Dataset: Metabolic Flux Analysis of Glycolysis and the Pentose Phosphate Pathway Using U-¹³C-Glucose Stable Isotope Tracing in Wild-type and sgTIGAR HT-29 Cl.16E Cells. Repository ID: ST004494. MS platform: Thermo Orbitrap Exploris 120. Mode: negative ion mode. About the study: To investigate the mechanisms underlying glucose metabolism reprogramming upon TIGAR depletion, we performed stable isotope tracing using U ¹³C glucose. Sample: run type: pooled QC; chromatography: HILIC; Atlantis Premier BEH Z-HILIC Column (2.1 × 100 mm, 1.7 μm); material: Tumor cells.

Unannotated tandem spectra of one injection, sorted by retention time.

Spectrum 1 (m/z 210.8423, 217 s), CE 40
strong (>30%): 61.988 92.928 94.925 201.071 202.079 203.087
medium (5-30%): 78.959 138.981 167.083
weak (<5%): 59.014 85.030 96.969 113.936

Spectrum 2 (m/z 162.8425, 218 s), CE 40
strong (>30%): 162.842
weak (<5%): 118.992 127.874

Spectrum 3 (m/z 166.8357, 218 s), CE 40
strong (>30%): 132.868
weak (<5%): 50.520 97.083 140.043

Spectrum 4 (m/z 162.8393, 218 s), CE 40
strong (>30%): 162.841
weak (<5%): 66.010 118.927 118.992 119.051 127.875 135.043

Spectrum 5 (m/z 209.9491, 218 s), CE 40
strong (>30%): 61.988 209.949
medium (5-30%): 201.072 202.079 203.087
weak (<5%): 84.991

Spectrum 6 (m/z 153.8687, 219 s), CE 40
strong (>30%): 153.869
weak (<5%): 118.900 146.046

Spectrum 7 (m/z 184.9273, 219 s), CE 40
strong (>30%): 61.988 184.927

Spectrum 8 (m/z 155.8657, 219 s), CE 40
strong (>30%): 61.988 155.866
weak (<5%): 114.056 125.892

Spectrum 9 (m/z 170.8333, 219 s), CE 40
strong (>30%): 170.833
medium (5-30%): 66.010 74.025 89.025 145.026
weak (<5%): 142.991

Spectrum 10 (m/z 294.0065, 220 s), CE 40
strong (>30%): 202.079 203.087
medium (5-30%): 164.965 201.001 201.071
weak (<5%): 61.988 171.806 231.011

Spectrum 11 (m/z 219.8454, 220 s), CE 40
strong (>30%): 202.079 203.087
medium (5-30%): 74.025 146.047 201.071 202.103

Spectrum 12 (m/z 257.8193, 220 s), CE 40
strong (>30%): 202.079 203.087
medium (5-30%): 201.071
weak (<5%): 140.861 165.807

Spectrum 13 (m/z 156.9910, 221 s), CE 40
strong (>30%): 59.014
medium (5-30%): 112.922

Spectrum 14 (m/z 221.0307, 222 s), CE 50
strong (>30%): 202.079 203.087
medium (5-30%): 178.984 201.071 221.031
weak (<5%): 59.014 83.014 119.018

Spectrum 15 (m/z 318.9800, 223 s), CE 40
strong (>30%): 202.079 203.087
medium (5-30%): 118.993 201.072
weak (<5%): 96.855 168.990 235.975 318.980

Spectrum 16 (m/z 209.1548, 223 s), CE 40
strong (>30%): 201.071 202.079 203.087
medium (5-30%): 121.030 202.056 209.155
weak (<5%): 166.907 200.871

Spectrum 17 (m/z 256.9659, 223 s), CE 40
strong (>30%): 59.014 202.079 203.087
medium (5-30%): 158.990 201.072
weak (<5%): 156.991

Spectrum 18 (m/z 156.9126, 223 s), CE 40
strong (>30%): 59.014

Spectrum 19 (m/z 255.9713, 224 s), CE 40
strong (>30%): 59.014 201.071 202.079 203.087
medium (5-30%): 60.017
weak (<5%): 90.878 98.106 113.117 157.995 202.978 203.052

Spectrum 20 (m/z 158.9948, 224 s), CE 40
strong (>30%): 59.014
medium (5-30%): 61.018 114.920

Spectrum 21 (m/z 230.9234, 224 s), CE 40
strong (>30%): 202.079 203.087
medium (5-30%): 132.947 201.072
weak (<5%): 59.014 175.958

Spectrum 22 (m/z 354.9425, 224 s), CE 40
strong (>30%): 59.014
medium (5-30%): 156.991 158.989 202.079 203.087
weak (<5%): 201.072

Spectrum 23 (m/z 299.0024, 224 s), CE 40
strong (>30%): 59.014 201.071 202.079 203.087
medium (5-30%): 201.026

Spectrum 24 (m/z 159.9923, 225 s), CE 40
strong (>30%): 59.014 60.017 61.988 133.027
medium (5-30%): 66.010 133.039
weak (<5%): 62.022 105.132 114.921

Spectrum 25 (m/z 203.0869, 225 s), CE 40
strong (>30%): 59.014 201.072 203.087
weak (<5%): 164.817

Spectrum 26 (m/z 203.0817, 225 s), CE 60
strong (>30%): 59.014 201.072

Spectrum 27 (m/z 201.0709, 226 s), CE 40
strong (>30%): 59.014
medium (5-30%): 157.036 201.072
weak (<5%): 159.015

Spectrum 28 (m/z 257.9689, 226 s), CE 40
strong (>30%): 201.071 202.079 203.087
medium (5-30%): 59.014 60.017 61.989
weak (<5%): 202.978 203.054

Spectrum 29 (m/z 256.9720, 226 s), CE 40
strong (>30%): 59.014
medium (5-30%): 156.991 158.989 201.071 202.079 203.087
weak (<5%): 61.018

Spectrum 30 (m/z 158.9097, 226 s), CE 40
strong (>30%): 59.014
medium (5-30%): 61.018
weak (<5%): 114.920
